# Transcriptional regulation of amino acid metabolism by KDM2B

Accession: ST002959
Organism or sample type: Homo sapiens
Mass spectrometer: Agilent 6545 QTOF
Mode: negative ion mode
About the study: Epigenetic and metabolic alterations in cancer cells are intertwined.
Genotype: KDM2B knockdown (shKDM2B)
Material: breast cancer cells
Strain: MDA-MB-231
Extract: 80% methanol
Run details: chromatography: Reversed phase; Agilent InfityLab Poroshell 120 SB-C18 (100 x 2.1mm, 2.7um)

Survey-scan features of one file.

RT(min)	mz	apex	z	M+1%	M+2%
1.81	503.9594	6.1e4	-	-	-
1.81	625.9475	5.3e4	-	-	-
1.81	232.9439	5.3e4	-	-	-
1.81	529.1237	3.9e4	-	-	-
1.82	289.0674	2.9e5	-	-	-
1.82	243.0620	1.6e5	-	-	-
1.82	434.1347	1.2e5	-	-	-
1.82	122.0234	6.5e4	-	-	-
1.82	228.0638	6.5e4	-	-	-
1.82	585.9290	6.2e4	-	-	-
1.83	302.0993	2.4e5	-	-	-
1.83	132.9450	2.0e5	-	-	-
1.83	152.8825	5.9e4	-	-	-
1.83	660.1561	5.1e4	-	-	-
1.83	682.1400	5.1e4	-	-	-
1.83	104.0339	4.8e4	-	-	-
1.83	238.9311	4.7e4	-	-	-
1.83	188.0243	4.1e4	-	-	-
1.84	142.9950	3.2e5	-	-	-
1.84	150.0549	2.4e5	-	-	-
1.84	206.0396	1.7e5	-	-	-
1.84	180.9721	1.2e5	-	-	-
1.84	528.9742	8.1e4	-	-	-
1.84	604.9054	6.6e4	-	-	-
1.84	295.0701	6.2e4	-	-	-
1.84	266.0844	5.9e4	-	-	-
1.84	231.0983	5.7e4	-	-	-
1.84	549.9531	5.1e4	-	-	-
1.84	214.0714	4.5e4	-	-	-
1.84	236.0533	3.5e4	-	-	-
1.86	164.9560	2.9e5	-	-	-
1.86	526.0891	2.3e5	1	19	36
1.86	566.1075	1.5e5	1	16	-
1.86	113.9875	1.0e5	-	-	-
1.86	131.0336	8.8e4	-	-	-
1.86	558.0983	6.6e4	-	-	-
1.86	554.1243	6.2e4	1	18	-
1.86	588.0882	5.7e4	-	-	-
1.86	170.9433	5.4e4	-	-	-
1.86	234.8941	5.1e4	-	-	-
1.86	550.0671	3.9e4	-	-	-
1.87	500.1200	1.4e5	1	24	-
1.87	160.8407	1.1e5	-	-	-
1.87	548.0705	1.1e5	-	-	-
1.87	162.8380	1.1e5	-	-	-
1.87	358.0764	1.0e5	-	-	-
1.87	225.0613	1.0e5	-	-	-
1.87	154.0610	1.0e5	-	-	-
1.87	213.8885	9.4e4	-	-	-
1.87	504.1080	5.9e4	1	30	-
1.87	215.8858	5.4e4	-	-	-
1.87	150.8856	4.9e4	-	-	-
1.87	235.9260	4.5e4	-	-	-
1.87	350.0438	4.4e4	-	-	-
1.87	119.9455	4.4e4	-	-	-
1.87	205.8391	4.1e4	-	-	-
1.87	203.0346	3.6e4	-	-	-
1.88	348.0475	1.2e5	-	-	-
1.88	326.0653	3.9e4	-	-	-
1.89	346.0301	1.3e5	-	-	-
1.89	378.0981	9.7e4	-	-	-
1.89	200.0557	8.0e4	-	-	-
1.89	388.0661	7.8e4	-	-	-
1.89	368.0121	4.8e4	-	-	-
1.90	240.0487	1.8e5	-	-	-
1.90	264.0104	1.8e5	-	-	-
1.90	342.0446	1.0e5	-	-	-
1.90	755.0760	9.9e4	-	-	-
1.90	421.1039	9.8e4	-	-	-
1.90	619.1542	8.5e4	-	-	-
1.90	419.1307	6.9e4	-	-	-
1.90	178.0155	6.9e4	-	-	-
1.90	288.1201	5.9e4	-	-	-
1.90	641.1379	5.1e4	-	-	-
1.90	305.9530	4.3e4	-	-	-
1.90	394.9770	4.2e4	-	-	-
1.91	292.8711	2.2e5	-	-	-
1.91	204.0326	2.0e5	-	-	-
1.91	441.1133	1.7e5	-	-	-
1.91	657.0142	1.1e5	-	-	-
1.91	201.9669	1.0e5	-	-	-
1.91	234.0600	5.5e4	-	-	-
1.91	311.1010	5.4e4	-	-	-
1.91	220.0458	3.5e4	-	-	-
1.93	399.0188	1.6e5	-	-	-
1.93	98.9476	1.2e5	-	-	-
1.93	213.0123	1.1e5	-	-	-
1.93	543.9664	9.4e4	-	-	-
1.93	687.9433	7.6e4	-	-	-
1.93	678.9948	7.2e4	-	-	-
1.93	218.0663	6.8e4	-	-	-
1.93	244.1299	5.4e4	-	-	-
1.93	330.0611	4.6e4	-	-	-
1.93	238.0387	4.5e4	-	-	-
1.93	498.0721	4.5e4	-	-	-
1.93	349.9424	4.1e4	-	-	-
1.93	427.0260	3.8e4	-	-	-
1.94	176.0362	2.8e5	-	-	-
1.94	347.0474	2.5e5	-	-	-
1.94	126.0188	2.4e5	-	-	-
